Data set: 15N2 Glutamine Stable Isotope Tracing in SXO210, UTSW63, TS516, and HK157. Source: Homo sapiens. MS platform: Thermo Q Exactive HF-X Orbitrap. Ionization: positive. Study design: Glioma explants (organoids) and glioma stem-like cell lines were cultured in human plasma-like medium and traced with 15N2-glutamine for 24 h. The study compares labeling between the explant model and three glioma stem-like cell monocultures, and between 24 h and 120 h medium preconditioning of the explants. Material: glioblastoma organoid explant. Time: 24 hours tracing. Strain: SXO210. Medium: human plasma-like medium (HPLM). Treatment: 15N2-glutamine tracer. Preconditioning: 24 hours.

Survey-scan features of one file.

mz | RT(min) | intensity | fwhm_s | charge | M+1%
189.086 | 4.04 | 4.4e4 | 8 | - | -
547.400 | 4.04 | 4.2e4 | 7 | - | -
314.179 | 4.06 | 2.2e5 | 14 | - | -
134.081 | 4.06 | 7.2e4 | 19 | - | -
410.345 | 4.06 | 4.7e4 | 19 | - | -
137.071 | 4.06 | 3.6e4 | 27 | - | -
225.195 | 4.06 | 3.2e4 | 10 | - | -
206.101 | 4.07 | 1.1e5 | 12 | - | -
297.153 | 4.07 | 8.9e4 | 13 | - | -
166.107 | 4.07 | 4.3e4 | 13 | - | -
646.470 | 4.07 | 4.1e4 | 20 | - | -
208.934 | 4.07 | 3.5e4 | 12 | - | -
124.076 | 4.07 | 3.3e4 | 13 | - | -
297.143 | 4.09 | 6.3e4 | 14 | - | -
196.096 | 4.09 | 5.6e4 | 16 | - | -
192.123 | 4.09 | 3.3e4 | 9 | - | -
156.990 | 4.09 | 3.3e4 | 8 | - | -
762.591 | 4.09 | 3.2e4 | 18 | - | -
213.094 | 4.09 | 3.0e4 | 12 | - | -
100.112 | 4.11 | 2.2e5 | 31 | - | -
200.237 | 4.11 | 1.1e5 | 41 | - | -
98.060 | 4.11 | 1.1e5 | 23 | - | -
74.071 | 4.11 | 7.0e4 | 19 | - | -
334.272 | 4.11 | 7.0e4 | 18 | - | -
104.107 | 4.13 | 4.5e5 | 5 | - | -
155.154 | 4.13 | 3.2e5 | 5 | - | -
279.092 | 4.13 | 1.7e5 | 86 | - | -
104.992 | 4.13 | 1.6e5 | 8 | - | -
108.057 | 4.13 | 7.9e4 | 13 | - | -
452.319 | 4.13 | 7.9e4 | 14 | - | -
245.113 | 4.13 | 7.7e4 | 8 | - | -
229.140 | 4.13 | 7.4e4 | 11 | - | -
136.940 | 4.13 | 5.7e4 | 29 | - | -
261.109 | 4.13 | 5.6e4 | 11 | - | -
468.387 | 4.13 | 5.6e4 | 34 | - | -
85.076 | 4.13 | 4.4e4 | 14 | - | -
405.198 | 4.13 | 3.4e4 | 13 | - | -
112.050 | 4.13 | 3.3e4 | 14 | - | -
84.057 | 4.13 | 3.1e4 | 11 | - | -
251.159 | 4.15 | 1.3e5 | 13 | - | -
249.143 | 4.15 | 7.1e4 | 15 | - | -
458.294 | 4.15 | 4.1e4 | 9 | - | -
229.118 | 4.15 | 3.6e4 | 20 | - | -
296.102 | 4.15 | 3.2e4 | 12 | - | -
485.386 | 4.17 | 3.8e4 | 35 | - | -
203.138 | 4.19 | 1.2e5 | 18 | - | -
112.061 | 4.19 | 8.4e4 | 12 | - | -
118.066 | 4.19 | 8.2e4 | 20 | - | -
129.078 | 4.19 | 7.1e4 | 11 | - | -
200.164 | 4.19 | 6.7e4 | 40 | - | -
198.185 | 4.19 | 4.1e4 | 20 | - | -
192.086 | 4.21 | 3.5e4 | 11 | - | -
150.117 | 4.21 | 3.2e4 | 20 | - | -
81.045 | 4.23 | 1.6e5 | 149 | - | -
204.122 | 4.23 | 1.3e5 | 19 | - | -
212.088 | 4.23 | 5.9e4 | 16 | - | -
271.177 | 4.23 | 4.5e4 | 14 | - | -
195.087 | 4.23 | 4.0e4 | 6 | - | -
422.182 | 4.23 | 4.0e4 | 13 | - | -
139.111 | 4.23 | 3.2e4 | 12 | - | -
246.169 | 4.25 | 3.2e5 | 19 | 1 | 14
304.210 | 4.25 | 1.5e5 | 16 | - | -
284.221 | 4.25 | 7.8e4 | 23 | - | -
304.898 | 4.25 | 3.8e4 | 13 | - | -
230.957 | 4.25 | 3.8e4 | 24 | - | -
242.174 | 4.25 | 3.6e4 | 8 | - | -
205.118 | 4.27 | 9.4e4 | 14 | - | -
424.361 | 4.27 | 3.8e4 | 37 | - | -
141.113 | 4.29 | 4.9e4 | 14 | - | -
210.028 | 4.29 | 4.0e4 | 13 | - | -
308.278 | 4.29 | 3.4e4 | 20 | - | -
212.101 | 4.31 | 9.3e4 | 20 | - | -
150.116 | 4.31 | 7.9e4 | 35 | - | -
239.138 | 4.31 | 4.1e4 | 20 | - | -
191.092 | 4.31 | 3.6e4 | 34 | - | -
152.070 | 4.33 | 2.0e5 | 15 | - | -
293.169 | 4.33 | 5.7e4 | 13 | - | -
360.200 | 4.33 | 5.1e4 | 12 | - | -
168.068 | 4.33 | 4.9e4 | 26 | - | -
105.070 | 4.33 | 3.9e4 | 20 | - | -
398.849 | 4.33 | 3.2e4 | 16 | - | -
432.236 | 4.33 | 3.2e4 | 15 | - | -
350.325 | 4.33 | 3.1e4 | 12 | - | -
143.117 | 4.35 | 4.9e4 | 26 | - | -
241.203 | 4.37 | 1.7e5 | 27 | - | -
132.065 | 4.37 | 7.1e4 | 21 | - | -
107.085 | 4.37 | 3.8e4 | 24 | - | -
421.198 | 4.39 | 6.1e4 | 24 | - | -
504.241 | 4.39 | 5.6e4 | 9 | - | -
570.455 | 4.39 | 5.5e4 | 61 | - | -
280.095 | 4.39 | 4.8e4 | 30 | - | -
115.050 | 4.39 | 4.8e4 | 8 | - | -
141.065 | 4.39 | 3.9e4 | 10 | - | -
328.211 | 4.39 | 3.7e4 | 14 | - | -
127.073 | 4.39 | 3.5e4 | 7 | - | -
134.114 | 4.41 | 2.8e5 | 12 | - | -
134.147 | 4.41 | 1.7e5 | 9 | - | -
212.088 | 4.41 | 7.9e4 | 14 | - | -
97.065 | 4.41 | 4.4e4 | 21 | - | -
452.392 | 4.41 | 3.7e4 | 14 | - | -
